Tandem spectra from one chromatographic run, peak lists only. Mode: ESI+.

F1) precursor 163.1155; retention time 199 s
msms = {105.0281: 10000, 140.0562: 10000, 149.0628: 8705, 127.0895: 5328, 137.0553: 5067, 153.0662: 4807, 122.0338: 4157, 128.0487: 3118, 149.0428: 3118, 127.0415: 2988, 143.9901: 2988, 151.0669: 2988, 75.0226: 2729, 100.0100: 2729}

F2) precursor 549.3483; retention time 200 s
msms = {549.3430: 10000, 337.1044: 7822, 300.1826: 3667, 426.2733: 3521, 233.0771: 2935, 338.1100: 2544, 299.1758: 2323, 301.1870: 2053, 425.2651: 1956, 287.0072: 1027, 501.6006: 1027, 422.2719: 978, 472.9719: 978, 146.0871: 953, 407.0568: 905, 224.9787: 880, 371.1767: 782, 235.1244: 758, 308.2403: 734, 377.0409: 734, 494.0186: 734, 547.3273: 734, 337.1973: 685, 413.2381: 685, 427.2876: 685, 474.0374: 685, 259.0896: 660, 160.9957: 636}

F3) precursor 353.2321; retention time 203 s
msms = {353.2284: 10000, 331.0665: 1010, 347.0858: 805, 349.8591: 634, 99.0586: 616, 83.0457: 582, 209.1169: 548, 125.0985: 514, 276.0681: 514, 251.1669: 479, 351.2180: 445, 220.0976: 428, 151.0598: 411, 258.1014: 411, 267.2385: 411, 117.0327: 394, 311.0217: 342, 319.0308: 342, 163.0694: 325, 197.0114: 308, 232.1462: 308, 305.1313: 308, 215.0253: 291, 351.1785: 291, 316.9934: 274, 334.2240: 274}

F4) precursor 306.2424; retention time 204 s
msms = {306.2408: 10000, 275.0298: 1082, 292.9070: 1053, 298.1436: 994, 244.0408: 965, 295.1757: 965, 83.0812: 848, 251.1879: 760, 279.1094: 760, 149.0687: 731, 225.0890: 702, 135.0789: 673, 285.9765: 673, 148.0668: 643, 281.0464: 614, 148.8983: 555, 195.9802: 555, 216.9626: 555, 173.1327: 526, 80.0462: 497, 241.0714: 497, 295.0903: 468}

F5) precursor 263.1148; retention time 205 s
msms = {261.1100: 10000, 263.1139: 2439}

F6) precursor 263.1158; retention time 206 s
msms = {261.1087: 10000, 263.1194: 4279, 166.0331: 498, 170.9614: 482, 183.0378: 482, 164.0575: 436, 171.0150: 404, 155.1031: 311, 260.0994: 311, 241.0867: 295, 198.9512: 280, 105.0280: 265, 201.0915: 265}

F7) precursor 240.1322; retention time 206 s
msms = {163.0746: 10000, 105.0304: 3081, 164.0775: 1615, 117.0896: 1323, 123.0403: 662, 118.0913: 227, 91.0484: 214}

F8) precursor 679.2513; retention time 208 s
msms = {365.1361: 10000, 337.1053: 8711, 366.1403: 2810, 338.1044: 1752, 367.1428: 1659, 297.0790: 784, 544.5464: 784, 259.0902: 714, 528.0034: 714, 529.9694: 692, 641.0023: 692, 368.1121: 622, 622.0132: 622, 639.1018: 599, 658.2481: 599, 404.4318: 576, 365.8094: 507, 180.0980: 484, 345.1934: 484, 639.9532: 484, 336.9851: 461, 363.1346: 461, 424.0978: 461, 482.1993: 461, 572.0309: 461, 581.1382: 461, 585.2946: 461, 261.1918: 438}

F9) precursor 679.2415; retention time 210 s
msms = {365.1351: 10000, 337.1029: 3401, 366.1343: 1965, 243.1040: 656, 338.0944: 624, 441.0807: 562, 306.7022: 484, 634.9595: 468, 363.2126: 452, 558.0328: 452, 676.3056: 452, 180.1073: 437, 612.0253: 437, 177.1206: 421, 262.1038: 421, 450.1707: 421, 496.9643: 406, 158.9606: 390, 367.1522: 390, 553.8088: 390, 663.3372: 390, 336.9586: 374, 604.1492: 374, 620.3093: 374, 280.1038: 359, 285.9615: 359, 417.0265: 359, 443.2347: 359}

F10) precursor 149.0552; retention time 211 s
msms = {149.0568: 10000, 105.0323: 2211, 124.0441: 716, 131.9284: 421}

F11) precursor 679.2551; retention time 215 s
msms = {365.1386: 10000, 337.1056: 8315, 366.1442: 3545, 367.1216: 706, 677.3773: 620, 338.1289: 568, 368.1243: 533, 467.2050: 516, 409.0076: 499, 443.4921: 499, 444.0463: 482, 677.4568: 482, 347.1258: 465, 353.2287: 430, 436.9739: 430, 584.8544: 430, 661.3320: 430, 228.0028: 413, 278.0850: 413, 502.0336: 413, 523.7010: 413, 642.8085: 413, 235.1335: 396, 501.0541: 396, 595.7211: 396, 628.2888: 396, 207.0421: 379, 456.2305: 379}

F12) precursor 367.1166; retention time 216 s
msms = {365.1341: 10000, 367.1165: 2637, 365.1888: 1206, 307.0955: 515, 341.0512: 515, 360.9160: 515, 270.0113: 434, 140.1044: 418, 229.0910: 402, 297.1183: 402, 353.9804: 402, 123.1171: 386, 365.0876: 386, 349.0974: 370, 286.0593: 354, 213.1147: 338, 263.1150: 338, 363.1089: 338, 109.0976: 322, 223.1485: 322, 243.0986: 322, 319.2122: 322, 282.0433: 305, 292.9382: 289, 302.0437: 289, 303.1165: 289, 365.2356: 289, 105.0236: 273}

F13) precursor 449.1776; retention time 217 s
msms = {449.1788: 10000, 407.0607: 1700, 447.2828: 1173, 398.0067: 997, 105.0296: 968, 160.0772: 939, 429.7126: 939, 364.2739: 880, 376.9279: 880, 391.2199: 850, 419.0093: 821, 428.9005: 792, 179.0881: 762, 339.1284: 733, 385.0109: 733, 315.0409: 704, 388.0590: 704, 407.0976: 704, 281.1713: 674, 291.1601: 674, 430.0755: 674, 301.1318: 645, 319.0685: 645, 333.0735: 645, 399.9229: 645, 433.2930: 587, 248.0278: 557, 287.0898: 557}

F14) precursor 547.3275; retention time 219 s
msms = {547.3311: 10000, 422.2436: 7031, 337.1042: 3540, 423.2499: 3013, 255.1493: 708, 420.2292: 572, 472.8228: 572, 257.1594: 527, 371.2141: 512, 156.9828: 497, 389.2484: 497, 338.1080: 482, 347.2506: 482, 424.2593: 452, 335.2333: 437, 237.1217: 422, 181.0653: 406, 360.7660: 406, 521.4203: 406, 333.1671: 392, 371.1400: 392, 478.3408: 392, 523.1336: 392, 240.1169: 377, 400.2249: 377, 432.2972: 377, 500.3232: 377, 545.3041: 377}

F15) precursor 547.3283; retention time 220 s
msms = {547.3245: 10000, 422.2433: 6655, 337.1082: 4578, 255.1443: 2698, 423.2463: 2051, 338.1072: 1236, 339.1153: 1180, 426.0567: 1152, 367.1687: 1096, 492.1607: 1068, 515.8099: 1068, 257.0194: 1039, 454.9778: 1011, 305.2006: 871, 509.5508: 815, 255.1161: 787, 287.1534: 759, 334.1837: 731, 201.1054: 674, 453.1444: 674, 289.1566: 646, 296.9714: 646, 419.2165: 646, 426.9947: 646, 257.1623: 618, 164.9773: 590, 231.1142: 590, 298.1779: 590}

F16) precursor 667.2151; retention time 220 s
msms = {353.1019: 10000, 337.1037: 5801, 354.1028: 1550, 338.1146: 880, 621.9981: 550, 566.0146: 500, 305.9499: 320, 562.3662: 320, 580.0104: 320, 558.8462: 310, 408.0645: 300, 572.9399: 290, 597.7739: 280, 335.2238: 260, 622.0514: 260, 664.8663: 260, 483.0146: 250, 653.5225: 250, 355.1068: 240, 555.9659: 240, 594.9726: 240, 529.1055: 230, 360.9942: 220, 466.0940: 220, 579.2799: 220, 493.7726: 210, 573.9911: 210, 602.0751: 210}

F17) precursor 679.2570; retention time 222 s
msms = {365.1372: 10000, 337.1024: 4336, 337.1363: 1931, 366.1357: 1403, 338.1096: 1311, 339.1018: 801, 677.3965: 674, 474.9546: 638, 353.1031: 619, 221.1371: 547, 261.1106: 547, 322.1725: 547, 544.5662: 528, 147.1056: 510, 374.0656: 510, 170.0664: 455, 286.1426: 455, 581.1003: 455, 672.2711: 455, 549.9218: 437, 293.1908: 419, 411.3242: 419, 492.9577: 419, 306.3805: 382, 345.0927: 382, 351.0927: 382, 361.6754: 382, 366.0133: 382}

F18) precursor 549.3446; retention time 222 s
msms = {337.1058: 10000, 180.1012: 8491, 305.1895: 3140, 257.1747: 2830, 549.3488: 2461, 515.0291: 1938, 181.1068: 1877, 233.0817: 1508, 547.3478: 1415, 488.6947: 1293, 258.1683: 1230, 547.6307: 1230, 360.2122: 1138, 467.0815: 1138, 498.4712: 1138, 502.3681: 1108, 247.1910: 984, 306.2045: 984, 424.2608: 954, 275.1371: 923, 471.3430: 923, 339.1214: 892, 127.1006: 862, 173.9008: 862, 501.5542: 862, 450.6760: 800, 519.5941: 800, 207.0554: 769}

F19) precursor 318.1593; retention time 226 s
msms = {180.0991: 10000, 206.0479: 3818, 149.0589: 2698, 150.0597: 1758, 181.1041: 1576, 242.0666: 1455, 168.1013: 1364, 243.0721: 1000, 217.9862: 970, 99.9813: 909, 150.0859: 697, 288.9265: 697, 121.0841: 576, 224.0587: 576, 254.0644: 576, 231.9769: 515, 295.8926: 515}

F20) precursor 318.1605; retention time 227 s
msms = {180.1008: 10000, 150.0620: 4514, 224.0588: 1703, 149.0609: 1054, 242.0727: 1054, 256.2638: 973, 293.1248: 946, 106.0401: 919, 206.0469: 811, 303.2497: 784, 126.0903: 703, 276.9232: 703, 188.0402: 676, 119.0809: 622, 223.0011: 622, 257.0872: 622, 298.0069: 622, 318.1601: 594, 243.9379: 540, 180.0723: 514, 181.1037: 486, 151.0498: 460, 165.0755: 460, 238.9973: 432}

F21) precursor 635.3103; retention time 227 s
msms = {635.3137: 10000, 367.1556: 3865, 349.1431: 3726, 331.1346: 2688, 510.2306: 2578, 511.2263: 1541, 350.1481: 1512, 633.2958: 1512, 337.0988: 1484, 633.3611: 1261, 343.1283: 1149, 369.1734: 1036, 258.1227: 1008, 453.4750: 924, 403.2149: 897, 305.1865: 869, 351.0032: 869, 467.7323: 869, 495.2504: 812, 289.0168: 784, 441.2132: 784, 469.6741: 756, 476.2184: 756, 545.0251: 756, 564.3406: 756, 440.0376: 728, 89.0576: 700, 228.1309: 700}

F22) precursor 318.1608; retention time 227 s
msms = {180.0978: 10000, 150.0616: 7534, 272.1104: 3240, 149.0607: 3169, 127.0143: 2605, 155.1301: 2465, 219.0244: 2394, 181.0103: 2113, 183.9773: 2113, 240.2394: 2042, 177.1338: 1831, 267.0887: 1691, 279.9830: 1691, 105.0323: 1620, 256.2640: 1620, 263.1945: 1620, 277.1032: 1620, 171.1217: 1478, 156.9854: 1409, 171.0814: 1409, 169.0219: 1267, 249.0551: 1197, 288.0309: 1197, 206.0468: 1127, 246.0422: 1127}

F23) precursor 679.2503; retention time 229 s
msms = {365.1364: 10000, 337.1085: 6396, 366.1367: 1936, 338.1162: 1255, 576.0950: 896, 562.2546: 699, 367.1618: 663, 488.0449: 627, 675.3168: 627, 530.1780: 609, 578.0145: 609, 589.0281: 555, 311.0794: 538, 528.7195: 520, 421.1647: 484, 646.0539: 466, 197.1167: 448, 410.1986: 448, 494.5433: 448, 529.3191: 448, 584.1165: 448, 618.2605: 448, 594.4533: 430, 635.0754: 430, 249.1593: 412, 280.2406: 412, 468.7384: 394, 606.7814: 376}

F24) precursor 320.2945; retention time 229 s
msms = {320.2970: 10000, 131.0779: 1335, 236.1846: 1075, 139.0363: 1042, 277.1069: 945, 231.9861: 880, 261.1046: 880, 97.9891: 847, 133.0835: 847, 278.0608: 814, 261.0804: 782, 159.1088: 684, 272.8501: 684, 292.1021: 684, 180.0995: 586, 173.0947: 554, 228.9781: 554}

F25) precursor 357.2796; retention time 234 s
msms = {357.2835: 10000, 163.1475: 1708, 89.0393: 1305, 175.1466: 1305, 81.0680: 1273, 325.9166: 1242, 229.1993: 1149, 247.1700: 1118, 163.1649: 1056, 101.0502: 994, 187.0336: 931, 280.0005: 931, 320.1096: 931, 332.3044: 931, 189.1526: 901, 229.1598: 901, 186.0360: 870, 337.1330: 839, 211.1351: 807, 218.1556: 807, 345.0514: 807, 355.2744: 807, 119.0824: 745, 269.2237: 745, 295.9717: 745, 327.0078: 745, 149.1341: 714, 215.0256: 714}

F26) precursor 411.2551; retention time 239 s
msms = {179.1148: 10000, 253.1986: 8225, 409.1617: 7555, 99.0394: 7334, 324.8516: 6001, 409.2347: 5780, 249.2715: 5556, 96.9188: 5335, 223.1313: 5335, 309.1144: 5335, 325.1977: 4669, 338.9049: 4669, 394.1029: 4448, 346.2466: 4223, 370.2130: 4223, 253.1461: 3778, 371.1876: 3778, 395.2212: 3778}

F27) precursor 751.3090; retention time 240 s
msms = {437.1932: 10000, 438.1954: 3296, 439.1985: 1313, 129.0495: 416, 337.0977: 392, 485.5630: 310, 749.4282: 302, 365.1326: 277, 474.3734: 261, 566.7859: 261, 740.6090: 261, 339.1025: 253, 337.1343: 245, 601.1138: 245, 495.1101: 237, 730.0789: 220, 354.1820: 212, 700.6523: 212, 309.9866: 204}

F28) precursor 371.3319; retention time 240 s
msms = {268.2611: 10000, 269.2655: 1323, 371.3337: 1217, 360.1659: 1031, 314.9915: 900, 325.2636: 847, 97.0599: 767, 297.9973: 714, 117.0677: 688, 295.9950: 688, 338.0112: 688, 265.1274: 662, 313.0961: 662, 315.2220: 662, 295.2317: 609, 369.1852: 609, 247.0513: 582, 325.7827: 582, 339.7593: 582, 147.1108: 555, 211.2151: 555, 212.9787: 555, 215.1754: 555, 231.1698: 555, 369.2621: 529, 256.1177: 503, 266.7039: 503, 327.1391: 503}

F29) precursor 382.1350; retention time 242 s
msms = {364.2019: 10000, 321.0578: 5454, 181.1037: 5000, 352.1446: 5000, 271.2101: 4696, 339.7953: 4394, 163.0254: 4244, 130.9629: 3940, 334.0967: 3940, 243.0968: 3485, 191.0145: 3181, 309.2639: 3181, 321.1736: 3181, 355.9329: 3181, 332.2205: 2727, 366.9909: 2727, 340.0579: 2577}

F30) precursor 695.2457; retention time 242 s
msms = {381.1313: 10000, 382.1331: 1993, 693.3768: 1464, 337.1069: 1246, 588.4695: 1090, 255.0538: 1028, 601.2368: 966, 556.2636: 934, 499.0987: 903, 676.4471: 810, 156.0911: 748, 405.1303: 748, 687.6125: 748, 314.8740: 717, 391.0947: 717, 422.1680: 717, 427.1260: 717, 577.5613: 717, 631.2010: 717, 213.0116: 685, 380.2603: 685, 383.1197: 685, 203.9918: 654, 401.2166: 623, 599.1636: 623, 648.5511: 623, 679.2626: 623, 199.9989: 592}

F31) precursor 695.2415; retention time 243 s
msms = {381.1310: 10000, 337.1025: 2830, 382.1328: 1887, 521.1771: 1213, 453.2388: 1024, 443.2347: 836, 681.3203: 809, 457.0144: 755, 351.1819: 674, 536.2415: 674, 692.7343: 674, 401.2205: 647, 490.7837: 647, 666.0608: 620, 300.0644: 593, 266.1010: 566, 639.1109: 566, 425.1635: 539, 462.1424: 539, 498.0310: 539, 529.3412: 539, 621.3247: 539, 635.3712: 539, 353.2393: 512, 407.3279: 485, 483.1433: 485, 613.1861: 485, 674.3994: 485}

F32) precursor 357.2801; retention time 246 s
msms = {357.2825: 10000, 179.0684: 1716, 163.0699: 1271, 247.1721: 1271, 221.1610: 1238, 243.2077: 1089, 355.2852: 1006, 161.1335: 908, 209.1539: 726, 339.2777: 710, 197.1369: 693, 215.1698: 676, 121.0912: 611, 183.1197: 611, 320.0746: 594, 193.1178: 578, 321.0275: 578, 93.0771: 561, 210.0322: 544, 261.1807: 544, 323.0227: 528, 243.1690: 511, 159.1123: 495, 224.1779: 495, 237.1860: 495, 195.1355: 479, 336.1489: 479, 199.1501: 429}

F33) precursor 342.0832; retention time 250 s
msms = {149.0582: 10000, 283.0274: 9009, 105.0307: 8428, 265.0147: 3252, 342.0838: 2522, 238.9994: 1826, 163.0727: 1213, 150.0617: 1154, 284.0297: 972, 340.1112: 859, 266.0213: 845, 267.0087: 795, 285.0279: 772, 220.9938: 754, 194.9736: 740, 281.0320: 731, 212.9861: 559, 182.9750: 459, 196.9504: 418, 263.0245: 363, 204.9649: 304, 106.0356: 250, 317.0070: 236, 230.9942: 227, 151.0655: 204}

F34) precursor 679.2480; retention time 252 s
msms = {365.1363: 10000, 337.1057: 5474, 366.1415: 2155, 338.1143: 760, 367.1453: 493, 613.6504: 352, 364.1241: 310, 618.9877: 303, 629.1559: 303, 677.4349: 282, 677.4026: 275, 149.0811: 218, 349.1307: 218, 210.1166: 204, 339.2523: 204, 389.2060: 204, 484.2065: 204}

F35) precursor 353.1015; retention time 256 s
msms = {233.0796: 10000, 353.1022: 6519, 234.0785: 1450, 147.0813: 858, 259.9905: 479, 351.1717: 391, 173.1086: 378, 285.9525: 378, 341.2106: 378, 215.9709: 366, 181.0478: 353, 141.0922: 328, 286.9530: 328, 171.1321: 315, 308.3009: 315, 134.9194: 303, 195.2204: 303, 285.0824: 303, 351.3031: 303, 313.3001: 290, 266.1193: 277, 285.8467: 277, 153.0883: 265, 277.1605: 265, 90.9704: 252, 127.1093: 252, 140.0133: 240, 270.9220: 240}

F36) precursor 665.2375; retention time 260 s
msms = {337.1035: 10000, 351.1208: 9590, 352.1244: 4231, 338.1101: 2061, 351.0583: 825, 663.3079: 803, 387.0072: 781, 528.0468: 716, 533.7227: 673, 134.9714: 629, 499.1612: 629, 579.0113: 607, 663.3935: 607, 557.2468: 586, 486.2000: 564, 221.0798: 542, 226.9173: 542, 407.1087: 542, 283.0843: 521, 621.9974: 521, 601.0368: 499, 647.4182: 499, 615.5935: 477, 257.1267: 456, 353.0833: 456, 371.2264: 456, 520.6078: 456, 546.1249: 456}

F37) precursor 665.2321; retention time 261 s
msms = {351.1219: 10000, 337.1069: 6387, 352.1267: 2240, 338.1104: 1876, 337.0553: 493, 608.0625: 364, 337.2630: 343, 663.4302: 343, 232.0269: 332, 334.2053: 311, 537.1622: 311, 303.2635: 289, 518.1898: 289, 387.2644: 257, 446.9178: 257, 578.1577: 257, 539.1866: 247, 351.0275: 236, 384.1704: 236, 662.3803: 236, 301.2994: 225, 319.0328: 225, 353.1233: 225, 508.3326: 225, 630.2734: 225, 176.9955: 214, 312.3164: 214, 338.1757: 214}

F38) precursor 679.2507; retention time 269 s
msms = {337.1056: 10000, 365.1373: 5737, 338.1092: 2184, 366.1388: 1990, 367.1472: 262}

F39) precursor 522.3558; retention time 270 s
msms = {522.3599: 10000, 184.0710: 3752, 339.2892: 2372, 104.1034: 2106, 185.0809: 1044, 504.3455: 850, 519.6146: 690, 155.0992: 620, 481.4989: 620, 520.3179: 566, 124.9980: 496, 233.1884: 496, 321.0511: 496, 447.0839: 478, 143.1389: 460, 213.0042: 460, 123.0743: 443, 124.0790: 443, 334.1018: 443, 373.2462: 443, 266.2580: 425, 336.7996: 425, 422.1241: 425, 341.3181: 407, 447.9254: 407, 369.2520: 389, 469.2113: 389, 251.0811: 372}

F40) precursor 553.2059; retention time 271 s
msms = {553.2040: 10000, 551.3103: 1752, 265.1488: 837, 386.2215: 744, 89.0566: 698, 185.1094: 698, 193.0817: 698, 296.1212: 605, 333.0941: 589, 334.1031: 527, 363.1777: 450, 97.0614: 434, 166.0890: 434, 469.9397: 419, 488.0110: 388, 511.0943: 388, 221.0714: 372, 299.0992: 372, 451.2355: 372, 202.1051: 356, 249.1410: 356, 469.1496: 356, 551.6540: 356, 550.3177: 341, 337.0923: 326, 389.3026: 326, 407.0580: 326, 526.3623: 326}

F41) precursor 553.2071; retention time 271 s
msms = {553.2071: 10000, 551.3275: 1666, 495.3465: 739, 551.6559: 731, 550.6351: 453, 333.0923: 402, 481.0652: 388, 337.1113: 380, 290.1919: 351, 335.2513: 307, 149.0613: 292, 540.5446: 271, 210.1208: 263, 113.0237: 241, 550.4392: 241, 82.9401: 234, 483.7665: 227, 531.9012: 227, 277.1324: 219, 428.3365: 219, 531.9915: 219, 431.1666: 212, 493.6861: 212, 293.2131: 205, 550.9899: 205, 184.1082: 197, 338.1825: 197, 524.0740: 197}

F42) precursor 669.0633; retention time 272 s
msms = {669.0579: 10000, 667.3843: 1003, 667.0831: 974, 177.1163: 727, 666.4554: 727, 144.0746: 712, 188.1059: 712, 89.0566: 668, 661.4076: 668, 309.1719: 610, 127.1564: 596, 385.1742: 581, 659.3611: 581, 122.0607: 523, 241.1972: 523, 335.1723: 523, 665.9354: 523, 557.1182: 509, 666.6883: 494, 302.1773: 480, 626.8353: 480, 664.6709: 480, 311.2056: 465, 453.7686: 465, 651.0563: 465, 133.0808: 450, 211.1164: 450, 341.1914: 450}

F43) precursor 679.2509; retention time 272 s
msms = {365.1358: 10000, 337.1057: 6772, 366.1392: 2402, 338.1094: 1318, 367.1437: 333}

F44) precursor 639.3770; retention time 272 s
msms = {639.3749: 10000, 365.1362: 2362, 637.3707: 1581, 637.7158: 1334, 133.0830: 1045, 210.1172: 875, 265.1672: 774, 297.1714: 688, 225.1277: 595, 166.0917: 569, 221.1381: 544, 188.1001: 518, 366.1466: 493, 635.4456: 493, 121.0593: 442, 155.0943: 433, 636.4312: 425, 337.0992: 391, 525.2910: 374, 299.2009: 357, 89.0587: 348, 311.2035: 348, 144.0751: 331, 366.0934: 331, 247.1870: 314, 364.1721: 306, 636.3965: 306, 407.2183: 297}

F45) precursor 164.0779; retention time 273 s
msms = {105.0309: 10000, 164.0768: 4267, 106.0343: 591}

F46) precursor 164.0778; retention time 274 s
msms = {105.0304: 10000, 164.0765: 5210, 106.0319: 936, 81.0300: 213}

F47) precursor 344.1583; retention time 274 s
msms = {163.0742: 10000, 105.0306: 1315, 164.0770: 1058}

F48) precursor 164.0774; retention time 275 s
msms = {105.0304: 10000, 164.0780: 5004, 106.0331: 1735, 91.0492: 200}

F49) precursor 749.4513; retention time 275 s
msms = {749.4498: 10000, 746.9682: 1527, 747.4672: 1389, 221.1398: 434, 133.0843: 432, 177.1106: 287, 746.4382: 274, 89.0569: 246, 243.1519: 246, 199.1227: 220, 707.2914: 215, 247.2067: 210, 166.0891: 176, 738.4523: 147, 291.2377: 145, 738.9538: 137, 131.0699: 133, 265.1660: 129, 365.1341: 127, 87.0394: 104, 292.2357: 104, 175.0951: 95, 377.2451: 95, 743.4053: 92, 144.0734: 85, 437.2311: 83, 235.1351: 81, 155.0982: 76}

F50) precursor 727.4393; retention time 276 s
msms = {727.4336: 10000, 724.9601: 1281, 725.4581: 858, 177.1107: 703, 133.0826: 631, 89.0552: 513, 221.1365: 340, 199.1265: 280, 265.1663: 274, 232.1281: 259, 291.2318: 238, 166.0890: 220, 716.4438: 191, 724.4280: 188, 309.1907: 177, 165.0875: 165, 124.0775: 160, 210.1177: 135, 365.1475: 135, 298.1753: 124, 407.2137: 122, 117.0881: 118, 353.7099: 115, 382.1118: 115, 85.0983: 111, 433.0632: 107, 219.1171: 103, 243.1477: 96}

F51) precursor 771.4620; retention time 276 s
msms = {771.4593: 10000, 768.9805: 1642, 769.4853: 1008, 133.0849: 765, 768.4573: 567, 177.1142: 492, 89.0567: 418, 199.1255: 301, 365.1394: 288, 760.4671: 282, 427.1148: 275, 166.0891: 262, 243.1499: 240, 366.1425: 237, 451.2187: 217, 188.1039: 214, 155.0982: 204, 265.1689: 172, 433.0919: 162, 760.9742: 152, 495.2621: 139, 247.2020: 136, 507.2767: 136, 131.0667: 133, 729.4527: 133, 80.0500: 126, 169.0794: 123, 767.1335: 123}

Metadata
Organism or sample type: Homo sapiens
MS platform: maXis
Study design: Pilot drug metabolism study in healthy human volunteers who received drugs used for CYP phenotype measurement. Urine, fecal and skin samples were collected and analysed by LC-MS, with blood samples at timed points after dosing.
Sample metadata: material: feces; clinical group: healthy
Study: DrugMetabolism
